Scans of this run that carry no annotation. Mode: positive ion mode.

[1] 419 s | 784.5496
(728.4660 26) (727.4553 37) (682.4568 29) (681.4542 70) (671.3923 19)
(661.3613 28) (660.3539 74) (645.3680 18) (644.3634 24) (504.2689 21)
(422.2266 18) (407.2234 22) (405.2184 30) (404.2143 100) (290.1725 35)

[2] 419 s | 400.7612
(399.2391 100) (398.7423 96) (394.1990 42) (384.2558 26) (378.2146 28)
(376.2359 31) (375.2277 38) (349.2194 30) (335.1631 49) (317.1488 48)
(300.7030 27) (293.1703 27) (285.1111 36) (278.1414 29) (267.9961 30)
(267.0955 34) (263.8041 26) (249.0922 28) (241.1875 27) (222.1819 41)
(123.1150 44) (109.1037 28)

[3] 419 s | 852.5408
(812.4578 9) (808.4830 8) (807.4663 13) (806.4621 15) (797.4817 10)
(796.4773 19) (786.4749 10) (785.4843 49) (784.4783 100) (783.4376 8)
(781.3561 11) (716.7201 8) (716.3878 17) (700.4766 8) (649.3798 13)
(631.3738 13) (563.3148 9) (455.0983 9) (431.2174 8) (340.1631 9)
(313.2844 9) (105.0722 7)

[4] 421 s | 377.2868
(375.2498 97) (375.2144 94) (374.2430 62) (352.2764 68) (347.2491 54)
(338.1913 80) (323.9387 68) (315.8745 66) (302.1813 55) (281.6909 98)
(234.1476 54) (212.1240 62) (203.1446 100) (177.9949 65) (114.0871 88)

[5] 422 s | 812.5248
(810.4943 100) (767.5185 7) (731.7990 7) (716.4003 7) (707.4917 7)
(690.3481 8) (665.8776 8) (623.7594 8) (609.3477 7) (603.3630 9)
(546.8426 7) (520.2277 7) (438.1901 7) (430.1139 8) (429.2189 7)
(418.2434 9) (371.1701 6) (350.1400 7) (304.1900 11) (257.1624 9)
(170.0864 7) (112.1171 7)

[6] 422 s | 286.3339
(284.3283 100) (284.2114 25) (268.2943 27) (259.9466 29) (243.1537 31)
(232.2244 31) (229.0455 27) (225.0280 27) (220.9367 35) (207.0486 22)
(201.0233 25) (190.0919 30) (189.1575 29) (177.0538 24) (167.1410 23)
(121.0990 24) (97.0682 29)

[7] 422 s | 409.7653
(408.2360 14) (407.7306 60) (407.2290 100) (406.7271 74) (399.7319 8)
(387.2345 10) (378.7062 7) (357.6998 5) (356.2201 7) (355.2162 7)
(335.1590 8) (329.1472 5) (285.1102 11) (280.1291 6) (267.1011 6)
(249.0877 6) (235.1865 6) (234.1860 8) (183.0826 5) (166.1204 7)
(132.0626 7) (124.8655 5)

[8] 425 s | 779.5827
(777.5115 25) (776.5034 60) (775.5018 100) (763.5163 9) (762.5006 9)
(747.5058 15) (727.4509 8) (681.4571 12) (496.3264 9) (439.2982 11)
(438.2975 10) (411.3001 8) (404.2112 23) (394.7316 12) (328.2175 9)
(326.2134 28) (325.2100 15) (234.1831 18) (230.1606 8) (229.1586 12)
(228.1561 11) (214.1328 7)

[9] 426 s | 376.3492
(374.2081 74) (355.1502 70) (353.2142 69) (349.3172 78) (347.1562 69)
(335.1609 80) (304.2670 74) (301.1755 69) (300.3335 78) (287.8826 76)
(282.1184 83) (279.1951 89) (279.1385 81) (269.1975 78) (263.1320 72)
(242.0284 69) (217.0615 83) (181.9856 70) (172.1007 100) (163.1138 85)
(140.9734 87) (121.0594 70)

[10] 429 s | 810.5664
(808.3549 44) (791.9729 35) (782.5032 51) (754.4851 49) (708.4989 76)
(707.4722 70) (699.3491 42) (689.4154 71) (688.3913 100) (617.3453 49)
(550.3333 43) (549.3132 63) (522.2553 49) (490.2444 40) (422.2253 38)
(418.2291 68) (405.2130 40) (404.2127 88) (302.1707 73) (244.9441 40)
(212.1592 34) (148.0291 45)

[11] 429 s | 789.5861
(787.4992 49) (786.4952 100) (785.4826 81) (776.5108 12) (775.4995 19)
(774.4976 42) (724.0258 10) (693.4491 11) (495.3105 10) (404.2324 14)
(391.2090 14) (339.2306 16) (325.2114 21) (312.2300 14) (311.2338 17)
(310.2279 10) (242.1777 28) (234.1849 40) (212.1297 27) (184.1354 12)
(166.1206 12) (100.1102 13)

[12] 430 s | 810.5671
(766.4655 51) (753.4783 42) (735.4697 27) (707.4714 44) (690.3486 25)
(689.3911 31) (688.3942 83) (683.3937 45) (673.3901 30) (672.3989 32)
(631.3633 24) (618.3574 24) (617.3535 45) (518.2805 35) (422.2213 44)
(405.2137 34) (404.2165 100) (302.1724 36)

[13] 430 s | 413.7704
(407.7532 57) (385.7295 53) (384.1660 68) (376.1802 70) (371.1663 80)
(365.1991 52) (364.2157 47) (358.1679 66) (353.6635 66) (336.1830 47)
(336.1455 49) (319.7268 50) (288.9247 81) (247.1006 59) (239.0199 61)
(194.1145 74) (166.1239 49) (146.9730 48) (136.0026 54) (121.0990 100)
(108.9998 50) (88.0730 50)

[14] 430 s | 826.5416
(809.5035 78) (808.5244 83) (691.8340 85) (649.7210 81) (645.3716 74)
(634.3641 76) (631.2758 78) (601.8462 89) (582.2341 81) (571.3246 72)
(566.1287 72) (519.2719 72) (455.2213 78) (388.1699 96) (384.2440 100)
(298.8770 70) (296.9572 81) (260.1359 83) (231.1340 81) (230.2033 96)
(226.9484 78) (225.1236 91)

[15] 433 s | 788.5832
(786.4980 100) (785.4828 23) (784.4796 21) (774.4979 6) (760.5150 6)
(527.3448 8) (453.3126 6) (452.3128 18) (424.3177 10) (404.2175 6)
(339.2272 18) (325.2123 6) (311.2335 6) (301.1879 7) (297.2184 13)
(242.1751 16) (234.1847 38) (228.1574 16) (212.1259 21) (208.1321 12)
(184.1319 7) (100.1110 9)

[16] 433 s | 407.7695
(406.2469 75) (405.2609 42) (403.2295 38) (379.2333 46) (377.2765 74)
(359.1288 41) (357.0880 42) (356.2200 40) (335.1649 100) (318.1568 58)
(312.1814 38) (299.1590 38) (285.1171 41) (279.2270 54) (275.1274 38)
(268.1002 69) (253.9154 47) (249.0872 58) (240.1563 39) (222.0856 41)
(159.1310 38) (121.1077 46)

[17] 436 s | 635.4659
(633.8380 38) (620.4342 31) (617.4030 70) (602.3918 42) (601.4086 76)
(549.3661 35) (531.3680 54) (479.3359 39) (478.3140 29) (477.3175 100)
(465.3224 55) (459.2973 34) (436.3161 60) (362.9247 35) (361.1339 32)
(293.2030 51) (288.0686 30) (279.1937 40) (275.1953 28) (269.1568 28)
(263.1773 31) (261.1799 29)

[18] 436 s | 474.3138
(462.6851 100) (453.1434 63) (444.3517 57) (421.2262 62) (411.2643 63)
(407.2230 80) (405.6666 97) (394.7206 62) (383.7605 60) (376.1810 66)
(370.0324 66) (360.8769 72) (357.2799 78) (335.1794 83) (314.2288 68)
(288.2847 66) (286.1468 74) (269.9997 57) (254.1629 69) (187.0290 80)
(159.1235 68) (121.0617 55)

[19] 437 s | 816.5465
(814.4707 100) (813.5038 84) (812.5025 66) (716.3949 10) (657.7999 9)
(636.7116 9) (591.3002 9) (582.3253 8) (548.3278 14) (450.2593 10)
(420.2347 15) (419.2398 10) (416.2831 9) (413.7375 9) (408.3079 10)
(404.2331 9) (401.9321 9) (401.2184 8) (358.1492 9) (289.1875 9)
(234.1842 9) (158.9629 11)

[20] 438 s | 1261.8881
(1086.0439 4) (895.7605 3) (813.4982 6) (812.7784 3) (812.4963 20)
(811.5037 48) (810.9626 3) (810.4969 100) (809.9615 4) (798.5044 3)
(773.1177 3) (747.1160 3) (739.3210 3) (647.4605 3) (525.2101 3)
(522.6823 4) (476.2780 3) (474.2834 3) (378.8995 3) (226.9552 3)
(205.0349 4) (158.9638 3)

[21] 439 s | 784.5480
(781.5623 59) (728.0902 37) (683.5174 37) (660.3603 46) (651.3252 38)
(640.1259 34) (527.3438 46) (509.3541 35) (452.3101 100) (405.2222 49)
(404.2089 37) (400.7366 35) (377.1862 40) (311.2368 56) (309.1788 36)
(297.2078 63) (242.1755 49) (226.9785 35) (208.1415 40) (203.1477 40)
(180.1402 58) (179.0106 37)

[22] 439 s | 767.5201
(765.5124 97) (764.5295 100) (763.5056 60) (708.4376 57) (707.4301 95)
(632.8671 49) (606.4194 49) (432.2173 53) (413.8553 44) (347.1791 47)
(285.2021 43) (283.2062 48) (269.1669 45) (236.1372 52) (228.1642 43)
(227.9599 48) (225.1286 60) (218.1244 47) (214.1373 44) (182.1202 45)
(164.1072 94) (134.8819 45)

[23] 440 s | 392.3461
(375.3012 17) (374.3022 59) (316.2662 41) (290.2099 27) (282.2456 11)
(276.1953 13) (251.1773 20) (251.1266 12) (250.1757 41) (238.1791 17)
(236.1613 38) (222.1879 20) (221.1743 100) (220.1673 16) (206.1500 20)
(196.1388 13) (177.8197 12) (177.1550 11) (164.1058 20) (136.0720 13)
(122.0556 12) (105.0691 26)

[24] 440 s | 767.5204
(765.5133 81) (764.5214 36) (707.4304 100) (628.8830 29) (514.3572 29)
(461.2479 29) (452.3345 29) (451.3169 29) (410.3003 25) (368.2218 40)
(319.6943 28) (285.1277 25) (279.1686 42) (274.0920 27) (266.3079 35)
(250.2004 32) (238.2084 26) (226.9499 26) (224.1602 26) (222.1716 26)
(164.1097 28) (144.0830 25)

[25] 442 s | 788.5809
(786.4982 100) (785.4871 14) (784.4854 21) (776.5016 7) (774.5045 8)
(682.4796 6) (660.3528 6) (528.3611 6) (527.3339 8) (521.3638 6)
(475.2840 7) (453.3105 8) (452.3066 9) (339.2236 9) (325.2195 10)
(311.2413 8) (309.1201 11) (269.1566 6) (234.1869 11) (199.1121 6)
(198.1516 6) (101.1145 6)

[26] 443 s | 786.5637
(784.4843 100) (774.4944 15) (760.5489 11) (730.4847 16) (729.4692 11)
(660.3628 15) (644.3511 17) (589.7965 11) (577.8208 11) (527.3470 13)
(467.5398 12) (452.3071 19) (404.2208 15) (392.3132 11) (312.2431 18)
(311.2344 19) (292.1873 12) (239.1769 11) (228.1591 16) (154.1679 11)
(109.0663 11) (100.1127 16)

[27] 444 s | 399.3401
(397.2964 60) (397.2563 100) (397.1239 30) (372.2980 26) (367.0836 26)
(357.7390 28) (357.2395 40) (357.1530 37) (338.2452 46) (325.1613 28)
(323.7026 26) (314.7053 43) (307.8634 34) (304.2611 32) (287.1366 33)
(284.1313 36) (283.2629 28) (279.1622 31) (267.1007 35) (262.9329 34)
(246.1196 31) (241.0731 37)

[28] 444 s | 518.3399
(515.3484 67) (507.5188 77) (493.2008 73) (490.2138 77) (472.7935 100)
(469.8044 74) (439.1945 80) (424.2127 74) (407.7734 83) (405.7228 89)
(398.6837 85) (317.0782 67) (291.1025 71) (279.1489 68) (244.1476 82)
(239.1000 71) (235.1322 79) (231.1402 83) (226.9504 65) (213.9014 71)
(181.0154 88) (162.1295 67)

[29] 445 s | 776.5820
(774.4978 41) (749.5251 13) (748.5169 22) (513.3265 20) (495.3120 28)
(438.2957 56) (410.2988 23) (382.2314 28) (326.2188 19) (325.2117 50)
(311.1970 12) (298.2212 14) (297.2159 67) (237.2022 20) (236.2006 100)
(229.1636 12) (228.1574 81) (212.1279 66) (208.2074 13) (194.1174 26)
(184.1298 20) (123.1157 19)

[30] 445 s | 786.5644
(784.4817 58) (782.8984 28) (760.5375 24) (730.4857 23) (729.4893 27)
(684.4787 26) (683.4716 76) (661.3630 29) (660.3591 51) (616.4034 31)
(535.3004 24) (505.2655 28) (452.3093 29) (405.2135 38) (404.2180 100)
(360.2175 29) (293.1945 23) (292.1888 67) (242.1737 29) (234.1876 26)
(212.1314 48) (100.1134 24)

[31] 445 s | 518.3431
(516.7847 72) (516.3235 79) (482.3151 61) (476.2123 75) (464.0164 65)
(436.2821 63) (420.2378 73) (415.7264 75) (404.7407 63) (401.7440 73)
(387.1741 73) (386.3055 62) (379.7284 72) (355.1537 62) (316.1641 68)
(267.1623 83) (235.1301 100) (235.0524 62) (229.2077 69) (211.0904 65)
(204.1268 69) (155.0982 66)

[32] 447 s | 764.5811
(737.5178 10) (736.5219 13) (514.3321 19) (513.3281 22) (495.3124 13)
(438.2931 42) (408.2347 13) (325.2138 28) (307.2025 12) (299.2335 14)
(297.2168 56) (252.1915 10) (242.2115 11) (229.1626 11) (228.1569 66)
(225.2036 16) (224.1985 100) (212.1281 21) (211.1445 13) (194.1142 31)
(184.1305 21) (166.1222 12)

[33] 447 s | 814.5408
(812.5080 81) (811.4969 89) (810.4929 100) (803.4727 36) (798.4933 19)
(790.9781 21) (708.4962 29) (697.3547 20) (690.3468 24) (678.4115 20)
(675.3615 28) (541.2953 19) (420.1864 26) (418.2301 45) (400.7465 21)
(349.0864 19) (322.1144 19) (318.1768 18) (303.1779 19) (296.1617 19)
(277.0711 20) (237.2080 19)

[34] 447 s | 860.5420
(820.4665 14) (814.4622 21) (799.5032 10) (798.4978 100) (796.4764 14)
(718.3967 7) (717.3915 19) (716.3896 36) (649.3885 8) (636.3992 5)
(632.3762 15) (631.3798 26) (569.3259 10) (567.3049 6) (565.3041 5)
(564.3151 14) (563.3106 53) (438.1911 7) (404.2206 8) (397.2222 6)
(371.1805 9) (353.1709 10)

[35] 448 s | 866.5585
(822.4755 3) (821.4808 10) (820.4793 17) (801.5117 5) (800.8663 2)
(800.5013 19) (799.5016 51) (798.5007 100) (776.5177 2) (722.4028 3)
(714.4836 2) (713.4788 6) (711.4465 2) (697.3560 2) (696.3562 2)
(674.3805 3) (570.3267 4) (569.3281 5) (565.3188 2) (273.1187 2)
(195.1262 2) (173.0997 2)

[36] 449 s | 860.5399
(820.4814 15) (816.4744 16) (815.4617 13) (814.4631 35) (799.4994 17)
(798.4988 100) (718.3928 13) (717.3903 35) (716.3895 68) (690.3362 11)
(633.3766 23) (632.3770 14) (631.3715 49) (565.3145 13) (564.3135 23)
(563.3101 45) (533.3055 10) (438.1914 13) (420.1813 12) (372.1872 10)
(371.1844 19) (335.1654 9)

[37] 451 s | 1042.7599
(820.4813 21) (815.4724 13) (814.4614 23) (799.5024 12) (798.5001 27)
(792.4930 10) (722.4093 9) (718.3954 19) (717.3940 39) (716.3894 100)
(713.4803 10) (691.3381 9) (649.3832 12) (632.3715 11) (631.3664 51)
(581.3270 15) (569.3362 9) (564.3151 21) (563.3120 85) (407.7406 9)
(371.1857 10) (353.1738 9)

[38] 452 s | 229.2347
(209.1907 26) (199.1177 21) (199.0782 25) (191.1801 36) (188.1650 31)
(187.1728 32) (175.1417 33) (173.1488 30) (159.1370 34) (149.1329 46)
(137.1277 25) (131.1062 44) (125.0939 29) (117.0893 39) (111.1149 28)
(109.0974 20) (105.1352 23) (104.0871 20) (103.0746 100) (101.0603 20)
(97.0621 27) (90.0217 23)

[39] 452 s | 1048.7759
(822.4822 12) (821.4804 27) (820.4775 100) (800.5042 15) (799.5798 8)
(799.4999 26) (798.4967 65) (759.7858 8) (723.4083 12) (722.3954 21)
(715.4697 9) (714.4866 11) (714.4241 8) (713.4809 24) (696.3596 10)
(615.4226 8) (570.3288 9) (569.3211 43) (563.3032 10) (407.7386 9)
(378.2871 8) (377.2855 8)

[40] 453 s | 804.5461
(802.5046 13) (801.5049 43) (801.3945 1) (800.5038 100) (799.4990 3)
(743.4763 1) (677.3736 1) (676.3692 1) (415.7196 1) (408.2404 2)

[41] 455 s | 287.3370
(285.3012 100) (284.2184 49) (279.1259 77) (275.8544 48) (269.1604 54)
(268.2993 49) (267.1631 40) (258.1439 45) (220.9378 60) (181.1575 38)
(115.0073 58)

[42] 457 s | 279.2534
(277.2111 53) (277.1757 34) (243.2005 59) (218.0510 59) (213.9220 66)
(209.1488 57) (203.0316 56) (195.1373 50) (195.0983 56) (191.1828 56)
(163.1497 61) (156.1387 77) (151.0072 100) (142.1243 76) (137.1352 70)
(99.0762 51) (95.0809 51)

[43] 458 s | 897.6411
(876.5173 46) (868.4542 47) (855.8574 43) (821.4871 47) (774.4467 63)
(773.4398 42) (771.3489 44) (764.1597 46) (696.8360 71) (633.3422 44)
(624.8333 42) (517.2698 41) (516.3456 43) (507.3036 41) (502.1762 41)
(427.1973 42) (422.2397 45) (352.2542 41) (297.1493 42) (205.1205 45)
(195.1704 43) (118.1225 100)

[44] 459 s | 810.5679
(778.5140 51) (777.5145 49) (770.0170 51) (735.4622 50) (707.4698 44)
(701.3876 58) (690.3395 42) (631.3722 43) (418.2296 46) (416.2179 100)
(415.2199 46) (414.2393 52) (410.3105 46) (315.2134 41) (313.1855 43)
(311.0587 46) (289.1162 52) (269.1926 47) (226.9498 58) (221.1466 46)
(202.1164 44) (199.1122 43)

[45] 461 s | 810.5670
(786.0244 37) (779.5555 42) (777.5173 49) (776.5222 69) (752.5175 38)
(736.4630 44) (735.4589 100) (714.4478 49) (688.3782 62) (549.3305 40)
(521.2784 40) (425.7471 45) (418.2339 64) (407.7318 47) (343.2087 39)
(331.2006 44) (307.2737 37) (246.1104 52) (236.2045 38) (224.2022 58)
(184.0776 46) (164.1016 38)

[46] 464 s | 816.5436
(814.4709 100) (813.5101 7) (812.5144 10) (801.7309 4) (759.4571 3)
(726.2264 3) (691.3548 3) (690.3474 4) (633.3410 3) (599.3192 3)
(579.3272 3) (550.3555 3) (438.2892 4) (430.1915 3) (354.0858 3)
(325.2683 3) (289.1701 3) (275.2162 3) (273.1903 3) (191.1024 3)
(167.0635 3) (153.1218 3)

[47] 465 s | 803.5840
(801.5093 24) (800.5059 68) (799.5019 100) (798.4984 2) (742.4821 1)
(697.4876 2) (696.4699 2) (686.4169 1) (675.3761 3) (660.3866 1)
(659.3742 3) (629.3898 1) (618.3592 1) (506.2743 1) (505.2736 1)
(422.2226 2) (406.2245 2) (405.2190 5) (404.2132 5) (348.1981 2)
(304.1873 2) (301.1804 2)

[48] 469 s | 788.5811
(786.4973 100) (776.5170 53) (762.5297 12) (719.2777 12) (653.3206 12)
(579.3607 10) (527.3430 15) (453.3077 20) (452.3132 38) (404.2136 13)
(339.2283 19) (325.2116 18) (301.1890 11) (297.2138 20) (273.1766 12)
(242.1760 17) (236.2143 19) (230.1606 11) (228.1564 16) (226.9495 16)
(212.1261 33) (180.1834 11)

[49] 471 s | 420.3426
(378.2991 42) (376.2585 38) (367.2126 36) (366.2105 51) (355.2926 74)
(354.2715 96) (353.2639 100) (341.1431 37) (326.0763 44) (317.2053 55)
(301.2168 38) (293.1800 35) (274.1280 49) (266.2168 50) (266.0545 54)
(255.8370 35) (255.0992 46) (247.1441 41) (214.1456 39) (187.1104 36)
(172.0902 35) (135.0758 36)

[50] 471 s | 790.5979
(788.5130 100) (786.4892 61) (777.5184 28) (776.5195 56) (748.5029 27)
(527.3430 30) (453.3162 27) (452.3118 71) (340.2310 31) (339.2262 31)
(325.2095 71) (311.2410 28) (297.2141 29) (242.1740 45) (236.1974 44)
(228.1598 81) (226.9510 46) (195.1284 26) (194.1169 35) (184.1286 49)
(101.1224 26) (100.1117 35)

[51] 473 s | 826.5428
(824.5640 93) (824.5237 85) (823.6847 72) (823.6019 71) (823.5485 93)
(808.4457 68) (778.5316 77) (693.9453 68) (687.8054 78) (556.0899 78)
(474.2963 70) (420.3082 100) (395.2349 62) (329.2104 80) (321.2267 65)
(298.1793 74) (283.1660 90) (274.1616 71) (220.9398 61) (217.0355 59)
(193.0996 72) (177.1360 97)

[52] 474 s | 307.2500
(305.1626 100) (303.1855 61) (279.0558 44) (277.1578 45) (257.1600 44)
(243.2220 53) (237.9231 44) (227.0864 60) (218.0405 27) (203.0654 47)
(151.1294 67) (135.0807 49)

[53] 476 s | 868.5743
(866.4997 3) (865.4885 2) (824.4985 4) (823.5015 8) (822.4929 12)
(804.5516 2) (803.5257 3) (802.5203 14) (801.5145 40) (800.5148 100)
(798.5214 2) (723.4005 2) (722.4026 3) (716.5005 2) (715.4935 6)
(696.3598 2) (674.4031 2) (674.3643 3) (633.3766 2) (615.3998 2)
(569.3260 3) (273.1199 2)

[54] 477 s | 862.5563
(822.4945 17) (818.4990 7) (817.4782 13) (816.4802 20) (801.5134 15)
(800.5158 100) (717.3935 27) (716.3910 35) (713.3077 7) (690.3359 6)
(675.3282 7) (658.3924 7) (632.3764 15) (631.3716 37) (615.4223 8)
(581.3117 7) (564.3156 13) (563.3095 47) (533.3069 7) (438.1971 7)
(371.1879 9) (353.1742 17)

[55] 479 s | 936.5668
(933.6409 5) (842.5209 5) (802.5159 12) (801.5164 51) (800.5107 100)
(799.2212 5) (798.4845 5) (720.4105 5) (716.5118 5) (716.3901 6)
(699.8170 5) (696.3104 5) (633.0464 5) (600.3093 5) (571.1817 5)
(554.2795 5) (408.7434 8) (388.1501 5) (380.7299 7) (324.9064 6)
(269.0882 5) (146.1212 6)

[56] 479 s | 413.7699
(412.2390 55) (411.2433 94) (410.7401 81) (405.2413 46) (393.3192 39)
(379.2928 78) (366.2143 49) (365.7102 34) (365.2131 50) (359.7242 35)
(313.1745 36) (309.1557 34) (281.1145 100) (263.1099 48) (254.0863 35)
(238.2128 33) (195.1227 37) (194.1207 35) (177.1620 40) (166.1173 33)
(131.0819 34) (77.9014 35)

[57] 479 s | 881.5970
(879.4890 17) (857.4164 14) (851.2864 14) (812.4978 44) (811.5004 90)
(810.5046 100) (809.5048 36) (801.5069 18) (800.5115 41) (697.4121 19)
(696.4131 62) (665.3885 14) (597.3577 14) (596.3641 15) (469.2683 17)
(418.2392 16) (411.2232 14) (397.2420 14) (324.0815 14) (308.0721 15)
(273.1192 15) (226.9539 15)

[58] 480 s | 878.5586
(875.5447 9) (834.4860 17) (833.4709 10) (832.4503 11) (813.5045 12)
(812.5024 23) (811.5025 49) (810.5000 100) (809.5018 15) (800.5099 11)
(726.4677 8) (697.4200 17) (696.4171 32) (596.3622 14) (470.2680 8)
(454.2614 10) (432.1830 8) (384.2103 10) (357.1664 8) (308.1385 9)
(277.1373 8) (222.0764 9)

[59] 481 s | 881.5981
(832.4941 15) (812.5170 18) (811.4985 51) (810.4974 84) (809.6171 12)
(809.5054 52) (801.5154 13) (800.5078 33) (716.3928 14) (700.4388 11)
(698.4226 22) (697.4204 31) (696.4185 100) (596.3729 15) (539.3151 19)
(538.3063 16) (469.2650 24) (451.2505 11) (384.2115 40) (380.2916 12)
(185.1291 12) (156.1134 10)

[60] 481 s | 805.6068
(803.5225 20) (802.5208 61) (801.5187 100) (800.5190 2) (789.5203 2)
(788.5173 3) (744.4917 2) (736.4713 2) (735.4677 5) (698.4891 4)
(688.3993 2) (675.3746 3) (674.3754 2) (672.3923 2) (631.3655 1)
(613.3605 2) (423.2305 2) (418.2302 5) (406.2200 1) (405.2165 3)
(404.2147 4) (325.2153 1)

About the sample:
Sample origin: Cyanobacteria
MS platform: maXis
Preparation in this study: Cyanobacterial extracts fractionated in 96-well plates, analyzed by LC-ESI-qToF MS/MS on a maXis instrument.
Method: LC-ESI-qToF MS/MS, maXis
Data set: Cyanobacteria
